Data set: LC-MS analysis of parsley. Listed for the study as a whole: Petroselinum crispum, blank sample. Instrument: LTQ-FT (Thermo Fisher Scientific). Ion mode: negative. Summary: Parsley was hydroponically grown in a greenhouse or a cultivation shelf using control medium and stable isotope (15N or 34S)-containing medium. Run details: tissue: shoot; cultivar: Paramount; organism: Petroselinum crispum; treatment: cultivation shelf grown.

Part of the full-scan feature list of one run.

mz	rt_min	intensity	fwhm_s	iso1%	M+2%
611.957	11.57	2.3e4	48	-	-
1038.559	11.57	2.2e4	17	-	-
957.142	11.57	2.2e4	42	-	-
518.817	11.57	2.2e4	19	-	-
680.777	11.57	2.1e4	10	-	-
673.754	11.60	8.3e4	12	-	-
757.715	11.60	7.3e4	12	-	-
936.625	11.60	6.9e4	11	-	-
298.880	11.60	6.8e4	17	-	-
888.608	11.60	6.7e4	11	-	-
841.676	11.60	6.3e4	10	-	-
589.792	11.60	6.2e4	12	-	-
1138.497	11.60	5.2e4	11	-	-
1009.598	11.60	4.8e4	10	-	-
972.570	11.60	4.8e4	15	-	-
520.465	11.60	4.5e4	47	-	-
927.636	11.60	4.4e4	10	-	-
552.762	11.60	4.4e4	17	-	-
560.763	11.60	4.3e4	50	-	-
938.623	11.60	4.2e4	17	-	-
674.489	11.60	4.1e4	50	-	-
843.674	11.60	4.0e4	12	-	-
482.103	11.60	4.0e4	46	-	-
1056.531	11.60	3.9e4	10	-	-
896.752	11.60	3.7e4	13	-	-
675.705	11.60	3.5e4	15	64	-
519.589	11.60	3.0e4	40	-	-
644.868	11.60	2.9e4	12	-	-
1011.596	11.60	2.8e4	10	-	-
1010.555	11.60	2.5e4	9	-	-
613.695	11.60	2.5e4	46	-	-
325.180	11.60	2.4e4	15	-	-
560.908	11.60	2.4e4	19	-	-
758.671	11.60	2.3e4	15	-	-
450.789	11.60	2.2e4	58	-	-
673.228	11.63	6.2e4	62	-	-
1354.013	11.63	4.6e4	36	-	-
610.574	11.63	3.7e4	58	-	-
479.855	11.63	3.2e4	54	-	-
718.774	11.63	2.6e4	8	-	-
849.701	11.63	2.3e4	10	-	-
392.984	11.67	6.0e4	17	-	-
607.803	11.67	4.8e4	10	-	-
523.842	11.67	4.4e4	10	-	-
789.630	11.67	2.4e4	18	-	-
466.891	11.67	2.2e4	6	-	-
225.061	11.70	5.0e4	14	-	-
309.023	11.70	4.1e4	17	-	-
225.061	11.70	3.8e4	21	-	-
564.869	11.74	5.4e4	8	-	-
312.984	11.74	3.4e4	6	-	-
552.774	11.74	3.4e4	16	-	-
789.670	11.74	3.2e4	23	-	-
502.522	11.74	2.2e4	21	-	-
413.048	11.77	4.9e4	8	-	-
471.075	11.77	2.4e4	8	-	-
487.178	11.80	8.2e4	10	-	-
329.087	11.80	5.4e4	8	-	-
513.112	11.80	4.1e4	8	-	-
571.139	11.80	2.7e4	8	-	-
291.131	11.84	5.5e4	8	-	-
415.157	11.84	3.2e4	10	-	-
474.146	11.84	2.4e4	8	-	-
435.135	11.91	4.6e4	8	-	-
614.192	11.94	3.3e4	23	-	-
427.088	11.94	2.2e4	8	-	-
195.051	11.98	8.4e4	21	-	-
146.045	11.98	3.7e4	6	-	-
244.022	11.98	3.1e4	10	-	-
312.093	11.98	2.8e4	14	-	-
445.099	11.98	2.6e4	9	-	-
277.033	12.01	1.2e5	7	-	-
195.050	12.01	8.6e4	23	-	-
416.141	12.01	8.1e4	14	23	-
581.208	12.01	2.8e4	8	-	-
293.099	12.01	2.7e4	9	-	-
298.114	12.01	2.2e4	16	-	-
375.114	12.05	9.8e4	39	14	-
331.055	12.05	6.7e4	16	-	-
417.125	12.05	5.1e4	11	-	-
207.051	12.05	5.0e4	12	-	-
217.029	12.05	2.9e4	13	-	-
269.051	12.05	2.4e4	14	-	-
237.062	12.05	2.3e4	28	-	-
1177.401	12.05	2.3e4	11	-	-
1128.324	12.05	2.1e4	10	-	-
356.120	12.08	7.4e4	22	-	-
146.045	12.08	6.8e4	16	-	-
457.096	12.08	3.7e4	9	-	-
395.096	12.08	3.3e4	11	-	-
326.105	12.08	2.4e4	11	-	-
237.061	12.08	2.3e4	23	-	-
217.030	12.08	2.2e4	9	-	-
405.125	12.11	9.4e4	18	-	-
215.032	12.11	6.0e4	9	-	-
355.088	12.11	3.9e4	20	-	-
312.130	12.11	2.6e4	9	-	-
403.148	12.11	2.5e4	11	-	-
223.046	12.11	2.2e4	20	-	-
179.056	12.14	3.7e4	7	-	-
223.045	12.14	2.6e4	16	-	-
217.049	12.17	1.0e5	16	-	-
614.177	12.17	3.6e4	16	-	-
690.948	12.17	3.6e4	18	-	-
219.045	12.17	3.1e4	10	-	-
314.145	12.17	2.3e4	10	-	-
217.048	12.19	9.1e4	18	-	-
439.086	12.19	6.9e4	20	-	-
407.140	12.19	3.0e4	7	-	-
789.654	12.19	2.9e4	22	-	-
327.141	12.19	2.8e4	18	-	-
537.167	12.22	7.7e4	19	-	-
419.140	12.22	7.4e4	21	-	-
401.124	12.22	2.6e4	22	-	-
279.039	12.22	2.6e4	23	-	-
399.127	12.25	9.1e4	16	-	-
461.127	12.25	5.1e4	15	-	-
227.075	12.25	4.0e4	7	-	-
517.141	12.25	3.9e4	16	-	-
219.046	12.25	3.7e4	16	-	-
1105.542	12.25	2.3e4	19	-	-
526.118	12.25	2.2e4	15	-	-
239.077	12.25	2.2e4	16	-	-
562.198	12.28	8.5e4	13	19	-
165.040	12.28	5.4e4	16	-	-
614.185	12.28	5.1e4	14	-	-
690.960	12.28	5.0e4	15	-	-
552.764	12.28	3.9e4	16	-	-
427.122	12.28	3.2e4	18	-	-
1381.879	12.28	2.8e4	16	-	-
513.122	12.28	2.8e4	13	-	-
293.064	12.28	2.5e4	15	-	-
368.511	12.28	2.1e4	27	-	-
207.051	12.32	9.2e4	18	12	-
461.151	12.32	7.7e4	12	-	-
528.133	12.32	6.2e4	10	-	-
614.191	12.32	4.2e4	27	-	-
421.156	12.32	4.1e4	18	-	-
811.235	12.32	4.0e4	25	43	-
357.126	12.32	3.2e4	15	-	-
552.773	12.32	3.0e4	23	-	-
255.072	12.32	2.9e4	11	-	-
789.668	12.32	2.6e4	23	-	-
345.104	12.35	1.1e5	26	12	15
207.050	12.35	1.0e5	25	11	-
343.124	12.35	9.1e4	10	-	-
165.041	12.35	4.6e4	27	-	-
733.260	12.35	4.4e4	8	-	-
317.109	12.35	4.3e4	25	-	-
417.125	12.35	3.9e4	9	-	-
449.151	12.35	3.7e4	13	-	-
614.203	12.35	3.6e4	13	-	-
519.179	12.35	3.5e4	14	-	-
271.067	12.35	3.1e4	20	-	-
1381.914	12.35	3.0e4	16	-	-
373.098	12.35	3.0e4	16	-	-
552.784	12.35	2.8e4	18	-	-
785.233	12.35	2.8e4	8	-	-
789.685	12.35	2.6e4	16	-	-
731.246	12.35	2.4e4	8	-	-
551.183	12.38	1.1e5	21	31	-
379.101	12.38	5.4e4	10	-	-
503.162	12.38	2.8e4	12	-	-
893.299	12.38	2.8e4	7	-	-
583.209	12.38	2.2e4	8	-	-
539.138	12.41	7.3e4	17	17	33
478.141	12.41	5.0e4	10	-	-
699.219	12.41	4.6e4	19	21	-
581.193	12.41	4.6e4	25	-	-
539.183	12.41	4.1e4	10	-	-
945.271	12.41	4.0e4	12	-	-
751.166	12.41	3.2e4	8	-	-
690.974	12.41	3.2e4	21	-	-
591.129	12.41	3.0e4	6	-	-
712.223	12.41	2.7e4	17	-	-
601.139	12.43	1.2e5	17	21	-
750.253	12.43	3.8e4	15	-	-
272.062	12.46	8.6e4	21	-	-
227.077	12.46	6.3e4	17	-	-
1011.242	12.46	5.6e4	15	36	16
165.040	12.46	5.5e4	19	-	-
510.175	12.46	3.5e4	19	-	-
1105.309	12.46	2.9e4	13	-	-
608.023	12.46	2.9e4	18	-	-
679.216	12.46	2.8e4	17	22	-
224.041	12.46	2.7e4	19	-	-
566.145	12.46	2.6e4	13	-	-
711.220	12.49	1.1e5	15	-	-
1171.280	12.49	8.0e4	11	42	14
593.157	12.49	2.5e4	17	-	-
614.174	12.49	2.1e4	8	-	-
770.161	12.52	8.9e4	15	25	-
908.274	12.52	5.7e4	13	44	-
768.060	12.52	5.3e4	15	17	14
741.230	12.52	4.4e4	17	25	-
812.171	12.52	3.5e4	15	-	-
1009.226	12.52	2.4e4	12	-	-
566.141	12.52	2.1e4	13	-	-
639.199	12.56	5.5e4	26	26	-
610.124	12.56	3.9e4	19	20	-
